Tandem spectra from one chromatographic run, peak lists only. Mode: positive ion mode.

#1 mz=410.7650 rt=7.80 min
abundant (above 20% of base peak):
189.0016,261.1760,311.1423,343.2001,344.1739,354.0381,361.2086,410.7622
less abundant (5-20%):
86.0981,111.9824,124.9951,185.0107,268.0271,303.1441,307.1996,343.1560,361.1778,367.2000

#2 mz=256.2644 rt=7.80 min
abundant (above 20% of base peak):
100.9940,113.1325,152.0290,188.9265,194.1324,219.2099,233.8970,234.9040,251.9107,251.9469,253.9046

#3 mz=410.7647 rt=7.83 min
abundant (above 20% of base peak):
343.1948,361.2073,410.7619
less abundant (5-20%):
140.9909,156.0173,171.0367,177.0038,194.9286,204.0024,207.0819,229.1601,313.2108,331.2169,362.2137,365.1992,367.1090,387.7553,408.7344

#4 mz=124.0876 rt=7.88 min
abundant (above 20% of base peak):
96.0461,124.0884

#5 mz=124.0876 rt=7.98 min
abundant (above 20% of base peak):
115.9570,124.0878

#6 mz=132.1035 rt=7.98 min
abundant (above 20% of base peak):
132.1021
less abundant (5-20%):
86.0937,89.9517,107.0134,111.0169,112.0259,115.9625

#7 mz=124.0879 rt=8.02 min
abundant (above 20% of base peak):
124.0879
less abundant (5-20%):
96.0436,116.9698

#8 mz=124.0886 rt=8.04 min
abundant (above 20% of base peak):
115.9669,124.0857

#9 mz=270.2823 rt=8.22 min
abundant (above 20% of base peak):
270.2794
less abundant (5-20%):
97.1001,137.0530,142.0170,170.1091,228.2441,233.1640,239.1622
low abundance (below 5%):
213.1453

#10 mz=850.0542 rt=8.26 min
abundant (above 20% of base peak):
808.0010
less abundant (5-20%):
184.0720,228.9093,277.1288,504.3406,675.9865,808.9870,850.0424
low abundance (below 5%):
231.9412,247.2389,299.9246,301.9665,367.1971,476.3139,505.3530,621.4877,655.9962,684.9335

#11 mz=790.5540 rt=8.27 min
abundant (above 20% of base peak):
184.0753,605.5550
less abundant (5-20%):
185.0788,603.5337,786.6019,787.6054,788.6133,790.5577
low abundance (below 5%):
125.0006,604.5386,606.5516

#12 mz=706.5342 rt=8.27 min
abundant (above 20% of base peak):
184.0742,706.5388
less abundant (5-20%):
125.0030
low abundance (below 5%):
605.5723

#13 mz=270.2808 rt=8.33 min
abundant (above 20% of base peak):
270.2838
less abundant (5-20%):
137.0490,140.8931,188.0868,203.0118,221.1449,222.9635,230.1392,231.9033,232.1523

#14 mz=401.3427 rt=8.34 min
abundant (above 20% of base peak):
401.3432
less abundant (5-20%):
169.0993,182.1104,211.1457,233.2121,331.2148,339.2274,343.1986,357.2329,358.2426,399.2584,399.3141,399.7721
low abundance (below 5%):
183.1083,213.1599,216.9847,363.2421,399.7456

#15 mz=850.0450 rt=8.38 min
abundant (above 20% of base peak):
807.9952,850.0493
less abundant (5-20%):
184.0752,244.9275,258.9435,305.9831,306.9750,311.8719,314.2693,367.1907,368.1939,446.7261,447.9509,666.1436,675.9005,675.9844,790.5865,809.0072

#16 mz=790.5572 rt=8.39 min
abundant (above 20% of base peak):
184.0747,605.5509,787.6049
less abundant (5-20%):
185.0784,603.5314,606.5566,786.5992,787.6705,788.6100,790.5616
low abundance (below 5%):
125.0005,604.5322,651.5371,788.5456

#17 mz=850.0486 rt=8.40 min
abundant (above 20% of base peak):
808.0035,850.0585
less abundant (5-20%):
175.9888,184.0743,247.9315,283.9982,293.1012,319.9376,367.2167,401.9533,440.0013,451.9727,535.7648,662.5625,664.5257,675.9745,702.5096,809.0020

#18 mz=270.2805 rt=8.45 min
abundant (above 20% of base peak):
270.2773
less abundant (5-20%):
84.0729,120.9609,159.0253,186.0820,186.9591,187.9901,192.9779,203.0593,230.1336,238.2623,245.9176,246.0652,249.1573
low abundance (below 5%):
205.1570

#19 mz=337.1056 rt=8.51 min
abundant (above 20% of base peak):
335.2241,337.1058
less abundant (5-20%):
80.9469,107.9714,146.9968,151.0966,156.8905,178.1331,179.0147,217.8930,230.8772,274.0325,295.9188,308.8353,318.1733,335.3525
low abundance (below 5%):
258.2649,335.1527

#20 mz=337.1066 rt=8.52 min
abundant (above 20% of base peak):
337.1089
less abundant (5-20%):
117.9547,153.0494,233.1750,238.9245,240.8840,268.2859,284.8700,315.8475,330.0077,335.1889
low abundance (below 5%):
303.3147

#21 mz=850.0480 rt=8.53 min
abundant (above 20% of base peak):
184.0771,807.9988,809.0244,850.0527
less abundant (5-20%):
146.9820,164.0291,203.0873,257.9635,298.2866,388.9794,504.3382,543.9590,549.4805,666.5508,675.9852,805.4909,807.7026,830.9821

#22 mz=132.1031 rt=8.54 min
abundant (above 20% of base peak):
89.9034,97.0101,106.0174,107.0132,111.0246,115.9621,116.9688,120.0245,127.9425,128.9666,132.1026
less abundant (5-20%):
122.9628

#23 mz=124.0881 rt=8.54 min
abundant (above 20% of base peak):
124.0872
less abundant (5-20%):
95.0633,97.0274,115.9659

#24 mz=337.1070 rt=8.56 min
abundant (above 20% of base peak):
337.1076
less abundant (5-20%):
80.9481,183.1006,184.9828,222.1456,285.8076,310.8452,317.1222,321.3283,322.0131,335.1275,335.2230,335.2645

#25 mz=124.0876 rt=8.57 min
abundant (above 20% of base peak):
123.0574,124.0882
less abundant (5-20%):
123.0946,124.0370,124.0595
low abundance (below 5%):
123.9654

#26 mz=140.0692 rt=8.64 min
abundant (above 20% of base peak):
140.0689
less abundant (5-20%):
105.0174,116.9739,118.9656

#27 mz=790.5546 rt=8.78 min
abundant (above 20% of base peak):
184.0744
less abundant (5-20%):
185.0783,603.5308,605.5530,606.5542,786.6027,787.6066,788.6094
low abundance (below 5%):
265.2549,604.5376,787.6632,788.5354

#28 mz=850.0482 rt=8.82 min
abundant (above 20% of base peak):
808.0032
less abundant (5-20%):
102.0535,124.9964,132.0044,184.0744,295.9760,364.2676,472.1922,504.3566,523.4119,656.1160,675.9817,807.9407,809.0126,813.7537,833.0427,846.5669,850.0394

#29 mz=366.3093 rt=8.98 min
abundant (above 20% of base peak):
184.0748,264.2729,357.3038
less abundant (5-20%):
125.0019,135.1190,144.0648,185.0618,236.7893,265.2739,267.2683,284.2968,357.8019,362.1552
low abundance (below 5%):
143.0105,181.0477,184.0256,287.8435,357.2530

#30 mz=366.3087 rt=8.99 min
abundant (above 20% of base peak):
184.0751,264.2703,357.3049
less abundant (5-20%):
125.0005,186.0840,265.2780,284.2972,357.8101,358.3129
low abundance (below 5%):
82.0654,95.0837,143.0115,156.0565,194.2014,284.2363,347.1752,357.2672

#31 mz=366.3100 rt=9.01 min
abundant (above 20% of base peak):
184.0738,264.2699,357.3053
less abundant (5-20%):
124.9980,265.2820,284.2973
low abundance (below 5%):
88.0731,98.9872,113.0988,134.1017,184.0253,266.2973

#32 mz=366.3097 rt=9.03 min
abundant (above 20% of base peak):
184.0744,264.2696,265.2752
less abundant (5-20%):
125.0026,264.2359,284.3048,357.3091,357.8127
low abundance (below 5%):
185.0779,285.3061,358.3104

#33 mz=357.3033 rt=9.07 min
abundant (above 20% of base peak):
184.0736,185.0781,264.2706,357.3041
less abundant (5-20%):
115.9637,125.0015,183.8233,191.1803,206.1110,207.0638,265.2669,267.2662,311.9821,336.2710,355.1689,355.2457
low abundance (below 5%):
133.9751

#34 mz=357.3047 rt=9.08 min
abundant (above 20% of base peak):
184.0734,264.2657
less abundant (5-20%):
93.0566,123.1189,149.1271,211.1506,265.2710,281.0379,298.1162,333.8320,355.2672
low abundance (below 5%):
81.0703,185.0803,208.9158,306.8771,309.8945,334.8225,355.2208

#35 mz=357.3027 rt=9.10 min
abundant (above 20% of base peak):
184.0730,264.2723
less abundant (5-20%):
83.0821,86.0984,95.0857,125.0014,163.0791,171.9354,183.2109,184.1732,185.0785,191.1775,265.2811,284.2949,335.8171,337.2407,355.2185,357.2997

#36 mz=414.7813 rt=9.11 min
abundant (above 20% of base peak):
184.0759,392.7846,394.2749,403.2746
less abundant (5-20%):
109.1029,124.9987,184.0296,198.0443,218.0093,225.0389,256.0281,293.1514,344.3071,359.2571,385.2741,392.2624,395.2657,403.7818

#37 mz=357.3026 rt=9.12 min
abundant (above 20% of base peak):
184.0755,264.2722,357.2974
less abundant (5-20%):
184.1976,217.9643,230.9255,265.2673,268.2744,311.1818,351.8377,355.2543
low abundance (below 5%):
86.0978,115.9655,125.0010,145.1016,246.1256,264.2295,337.3449

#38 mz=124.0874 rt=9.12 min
abundant (above 20% of base peak):
124.0876
less abundant (5-20%):
115.9628

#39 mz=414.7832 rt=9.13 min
abundant (above 20% of base peak):
184.0747,385.2580,394.2721,401.7731,403.2766,403.7799
less abundant (5-20%):
127.1133,175.9999,208.9503,222.0499,270.0145,392.7670,395.2724,403.2334,404.2834,404.7676,405.2740,413.2563

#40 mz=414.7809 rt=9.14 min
abundant (above 20% of base peak):
184.0768,385.2652,394.2639,394.7669,403.2797,403.7717,404.2744,414.7792
less abundant (5-20%):
294.1648,302.1528,386.2761,394.2289,394.3878,395.2714,404.7783,405.7765,413.2414,413.2654

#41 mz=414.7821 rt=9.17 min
abundant (above 20% of base peak):
184.0743,385.2673,394.2716,403.2742,403.7812,404.2797,413.2721
less abundant (5-20%):
260.0129,273.0154,301.1431,310.1740,334.7045,339.2226,385.8018,395.2707,395.7703,404.7862,413.2396

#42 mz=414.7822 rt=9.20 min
abundant (above 20% of base peak):
184.0777,394.2699,403.2757,403.7833,404.2666,413.2654
less abundant (5-20%):
136.1262,190.0138,224.0259,260.0037,294.1769,321.2214,348.1912,392.2952,395.2719,403.2318,404.7707,405.2776

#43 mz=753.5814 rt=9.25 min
abundant (above 20% of base peak):
184.0744,694.5124,753.5856
less abundant (5-20%):
86.0967,125.0028,146.9832,185.0792,570.5200,571.5296,695.5165
low abundance (below 5%):
279.2645,361.2835,364.2653,389.3093,695.4583

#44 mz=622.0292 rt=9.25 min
abundant (above 20% of base peak):
622.0306
less abundant (5-20%):
331.9571,413.9924,455.9919,540.0116,619.3720
low abundance (below 5%):
157.1212,175.1366,200.9807,212.9219,230.9300,248.9092,269.9405,391.9801,393.9720,457.2806,475.9977,477.9779

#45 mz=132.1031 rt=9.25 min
abundant (above 20% of base peak):
86.0955,89.0060,97.0088,98.0037,108.9564,111.0181,112.0958,115.9646,118.0227,120.0251,132.1007
less abundant (5-20%):
86.0587,106.0177,109.0641,119.0232

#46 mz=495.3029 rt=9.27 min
abundant (above 20% of base peak):
495.3014
low abundance (below 5%):
132.0172,184.0745,205.9908,206.1176,209.8846,212.1479,216.2350,254.2481,290.1162,385.1849,407.3112,408.0321,421.1648,462.0345,475.3120,483.1849,493.5411

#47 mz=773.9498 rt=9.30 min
abundant (above 20% of base peak):
126.0560,184.0740,204.0887,264.2724,274.0913,366.1419,385.2754,389.3035,548.5430
less abundant (5-20%):
138.0526,144.0685,168.0639,185.0782,186.0742,292.1037,367.1430,392.2942,770.5995

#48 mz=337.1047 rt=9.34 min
abundant (above 20% of base peak):
337.1063
less abundant (5-20%):
85.0976,98.1047,111.1191,123.0386,207.1051,257.2717,274.8787,313.3397,323.8712
low abundance (below 5%):
156.9894,251.1703,319.1632

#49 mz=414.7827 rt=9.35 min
abundant (above 20% of base peak):
171.0129,184.0752,208.0482,394.2702,403.2763,403.7794,404.2751,413.2818
less abundant (5-20%):
83.0784,205.0556,293.1571,294.1552,339.2422,360.0430,394.7703,403.7200,404.7693,406.2565

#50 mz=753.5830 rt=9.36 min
abundant (above 20% of base peak):
184.0753,753.5862
less abundant (5-20%):
146.9836,361.2792,389.3064,570.5233,571.5317,611.5481,694.5154,695.5164
low abundance (below 5%):
95.0851,125.0004,184.0409,185.1326,390.3102,392.3037,484.2827

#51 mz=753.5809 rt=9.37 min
abundant (above 20% of base peak):
184.0750,361.2781,570.5220,694.5175,753.5833
less abundant (5-20%):
86.0958,125.0006,146.9836,362.2831,364.2668,389.3081,390.3155,392.2968,484.2882,571.5240,611.5410,612.5413,695.5167

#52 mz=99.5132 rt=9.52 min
abundant (above 20% of base peak):
77.5006,88.0022,97.0109,99.5132

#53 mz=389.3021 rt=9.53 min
abundant (above 20% of base peak):
387.1986,389.3058
less abundant (5-20%):
209.0988,223.1804,257.0513,257.1474,262.0164,291.0115,332.2183,364.7353,387.3492
low abundance (below 5%):
149.0234,387.1544

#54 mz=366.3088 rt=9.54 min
abundant (above 20% of base peak):
184.0747,264.2719
less abundant (5-20%):
86.0987,125.0006,185.0792,265.2749,357.3042
low abundance (below 5%):
81.0694,85.1021,111.1204,126.0069,144.0653,184.0286,224.1632,258.2451,337.1087,357.2654

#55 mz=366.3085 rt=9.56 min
abundant (above 20% of base peak):
184.0751,264.2702
less abundant (5-20%):
85.1025,125.0009,265.2744,357.3008,357.7975,358.3152
low abundance (below 5%):
86.0953,185.0735,186.0833,264.2244,284.2969

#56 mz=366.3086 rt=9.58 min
abundant (above 20% of base peak):
184.0758,264.2709
less abundant (5-20%):
125.0009,252.7287,265.2718,357.3055,357.8024
low abundance (below 5%):
114.0761,154.9568,262.2502,266.2815,322.8036,357.2653

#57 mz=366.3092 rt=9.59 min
abundant (above 20% of base peak):
184.0752,264.2702
less abundant (5-20%):
125.0015,185.0763,265.2747,357.3069,357.8000
low abundance (below 5%):
86.0976,97.1009,143.0078,168.0713,184.0407,186.0750,263.0603,358.2268

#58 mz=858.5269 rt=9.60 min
abundant (above 20% of base peak):
208.0002,651.5314,673.5266,858.5203
less abundant (5-20%):
120.9649,184.0736,201.1689,207.9731,305.9792,306.9821,372.0418,652.5404,854.4677,854.5341,855.5286,856.4313,856.4942,856.5874

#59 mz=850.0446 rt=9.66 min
abundant (above 20% of base peak):
184.0728,305.9756,808.0052,850.0515
less abundant (5-20%):
151.0447,264.2725,276.9858,284.0082,286.9884,359.9442,573.7859,675.9874,678.9692,809.0030,846.5909,846.6399,847.6867,848.5182

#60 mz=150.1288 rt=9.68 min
abundant (above 20% of base peak):
150.1286
less abundant (5-20%):
132.1012,133.1098,138.0633

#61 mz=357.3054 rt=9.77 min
abundant (above 20% of base peak):
184.0745,264.2693
less abundant (5-20%):
94.0667,98.1054,123.1202,127.0058,133.9753,184.0428,265.2791,284.2912,322.2646,351.8504,354.0759,355.2877
low abundance (below 5%):
353.8404,355.2444

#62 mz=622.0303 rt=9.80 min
abundant (above 20% of base peak):
622.0294
less abundant (5-20%):
311.9539,477.9773,619.3762
low abundance (below 5%):
147.1180,245.9402,252.1014,270.9299,287.9076,288.9793,292.9243,372.9740,393.9751,404.4473,540.0135,558.0018,618.9396,620.3810

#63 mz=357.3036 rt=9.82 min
abundant (above 20% of base peak):
184.0732,264.2704
less abundant (5-20%):
109.0767,115.0277,117.9599,149.1307,163.0783,335.1428,355.2315,355.2847

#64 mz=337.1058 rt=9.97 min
abundant (above 20% of base peak):
337.1060
less abundant (5-20%):
91.0542,237.1544,246.9478,294.8444,319.2441,335.2151
low abundance (below 5%):
298.2818,335.2958

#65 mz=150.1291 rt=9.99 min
abundant (above 20% of base peak):
150.1279
less abundant (5-20%):
107.0840,110.0680,133.1014,136.1119

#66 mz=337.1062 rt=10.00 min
abundant (above 20% of base peak):
337.1074
less abundant (5-20%):
139.1171,143.0054,221.1096,237.1098,249.1561,252.8963,278.7256,284.1721,303.3029,308.9199,335.1452
low abundance (below 5%):
162.9078,198.1889,309.0688

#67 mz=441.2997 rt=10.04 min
abundant (above 20% of base peak):
357.2012,441.3048
less abundant (5-20%):
81.0667,149.0597,175.0816,184.0820,189.0033,241.9707,302.2885,315.1582,353.7959,354.2047,359.1797,373.6661,403.7819,405.2648,439.1963
low abundance (below 5%):
395.2373

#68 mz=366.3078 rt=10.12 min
abundant (above 20% of base peak):
184.0750,264.2695,357.3072
less abundant (5-20%):
86.0929,96.0790,125.0023,158.9649,166.0236,185.0810,204.0857,235.2457,265.2875,266.1577,282.3147,331.9275
low abundance (below 5%):
364.1816

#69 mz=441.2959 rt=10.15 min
abundant (above 20% of base peak):
441.3011
less abundant (5-20%):
117.0638,117.9653,177.9970,183.0049,184.0724,185.0123,188.9933,199.0282,203.0240,213.0455,264.9377,357.1941,367.1960,386.2539,387.2502,419.2769,438.7917

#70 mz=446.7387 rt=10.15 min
abundant (above 20% of base peak):
93.0705,104.1079,135.1236,169.1121,203.0536,215.9534,221.1015,231.9489,247.1681,265.0673,309.1624,359.1952,360.2062,367.2047,381.1399,403.2224,418.7663,444.4116

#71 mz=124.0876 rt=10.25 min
abundant (above 20% of base peak):
123.0569,124.0874
less abundant (5-20%):
123.0936
low abundance (below 5%):
124.0359

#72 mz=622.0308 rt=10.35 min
abundant (above 20% of base peak):
622.0294
less abundant (5-20%):
351.9608,540.0050,619.3629,620.3771
low abundance (below 5%):
124.0009,243.9464,245.9413,246.9208,247.9359,248.9830,274.9340,351.9875,393.9775,457.9859,475.9922,509.2891,520.0037

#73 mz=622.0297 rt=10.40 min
abundant (above 20% of base peak):
622.0299
less abundant (5-20%):
245.0974,287.9434,413.9754,476.0038,540.0017,558.0092,618.4192,619.3683
low abundance (below 5%):
204.9780,250.9122,285.9576,311.9420,331.9468,467.5275,477.9883,515.3448,620.3859

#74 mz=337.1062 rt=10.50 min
abundant (above 20% of base peak):
337.1067
less abundant (5-20%):
135.9714,140.0685,148.1202,298.9947,311.8617,312.8931,335.2087
low abundance (below 5%):
136.0429

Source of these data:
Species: Mus musculus
MS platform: Bruker impact HD (Q-TOF)
Sample: material: maternal brain; time: embryonic day 17.5
Data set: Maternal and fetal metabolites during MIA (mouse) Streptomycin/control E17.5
